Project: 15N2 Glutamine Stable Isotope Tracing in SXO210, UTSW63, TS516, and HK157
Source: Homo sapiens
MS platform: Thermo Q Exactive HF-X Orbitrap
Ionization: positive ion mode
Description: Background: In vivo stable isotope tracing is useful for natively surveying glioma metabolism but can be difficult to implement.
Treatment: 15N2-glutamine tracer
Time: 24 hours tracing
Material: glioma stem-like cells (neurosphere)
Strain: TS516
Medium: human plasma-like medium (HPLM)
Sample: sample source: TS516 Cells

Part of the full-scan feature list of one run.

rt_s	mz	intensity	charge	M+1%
853	88.021	3.1e4	-	-
853	371.117	3.0e4	-	-
853	365.206	3.0e4	-	-
853	658.787	2.6e4	-	-
853	144.982	2.2e4	-	-
854	275.977	2.1e5	-	-
854	123.084	2.1e5	-	-
854	132.076	1.2e5	-	-
854	205.047	1.2e5	-	-
854	376.899	5.5e4	-	-
854	202.068	4.8e4	-	-
854	377.933	4.5e4	-	-
854	432.083	4.4e4	-	-
854	403.179	3.8e4	-	-
854	107.085	2.6e4	-	-
854	300.961	2.3e4	-	-
854	422.862	2.2e4	-	-
855	368.894	7.3e4	-	-
855	122.106	6.8e4	-	-
855	111.091	6.5e4	-	-
855	307.017	6.1e4	-	-
855	179.990	4.7e4	-	-
855	100.039	3.7e4	-	-
855	149.059	2.8e4	-	-
855	395.943	2.7e4	-	-
855	178.035	2.7e4	-	-
856	240.010	3.0e5	-	-
856	203.052	1.4e5	-	-
856	315.078	8.4e4	-	-
856	250.891	4.8e4	-	-
856	421.172	4.1e4	-	-
856	810.740	3.5e4	-	-
856	112.075	3.0e4	-	-
856	224.062	3.0e4	-	-
856	404.174	2.9e4	-	-
856	290.267	2.3e4	-	-
858	144.023	1.8e5	-	-
858	511.855	2.9e4	-	-
858	197.053	2.7e4	-	-
858	82.026	2.4e4	-	-
859	128.070	5.5e4	-	-
859	405.198	4.6e4	-	-
859	97.076	3.2e4	-	-
859	355.943	3.1e4	-	-
859	110.071	2.7e4	-	-
860	298.943	3.1e5	-	-
860	496.866	7.8e4	-	-
860	398.849	2.9e4	-	-
860	818.727	2.7e4	-	-
861	402.178	1.4e5	-	-
861	570.788	6.1e4	-	-
861	125.071	5.2e4	-	-
861	552.832	4.3e4	-	-
861	240.995	4.2e4	-	-
861	240.094	3.7e4	-	-
861	336.943	3.3e4	-	-
861	263.081	3.2e4	-	-
861	201.071	2.8e4	-	-
861	317.003	2.8e4	-	-
861	416.912	2.3e4	-	-
861	393.907	2.2e4	-	-
862	463.145	3.1e5	-	-
862	367.910	9.0e4	-	-
862	126.055	5.3e4	-	-
862	265.007	5.1e4	-	-
862	706.767	4.4e4	-	-
862	122.078	4.0e4	-	-
862	169.133	3.1e4	-	-
862	478.874	3.1e4	-	-
862	294.917	2.8e4	-	-
862	110.060	2.8e4	-	-
862	121.101	2.8e4	-	-
862	386.151	2.7e4	-	-
862	193.133	2.7e4	-	-
862	222.054	2.6e4	-	-
863	227.060	1.4e5	-	-
863	221.016	1.3e5	-	-
863	132.076	1.2e5	-	-
863	203.060	1.2e5	-	-
863	353.954	1.1e5	-	-
863	122.083	1.0e5	-	-
863	359.027	8.2e4	1	21
863	358.959	7.3e4	-	-
863	406.849	6.8e4	-	-
863	100.075	6.1e4	-	-
863	495.881	5.8e4	-	-
863	122.084	4.7e4	-	-
863	145.007	4.3e4	-	-
863	237.993	4.1e4	-	-
863	314.145	3.5e4	-	-
863	674.760	3.2e4	-	-
863	188.175	3.1e4	-	-
863	371.118	2.5e4	-	-
863	118.110	2.1e4	-	-
865	187.037	1.6e5	1	13
865	224.837	6.5e4	-	-
865	122.106	6.2e4	-	-
865	185.050	5.3e4	-	-
865	251.053	4.2e4	-	-
865	512.841	4.1e4	-	-
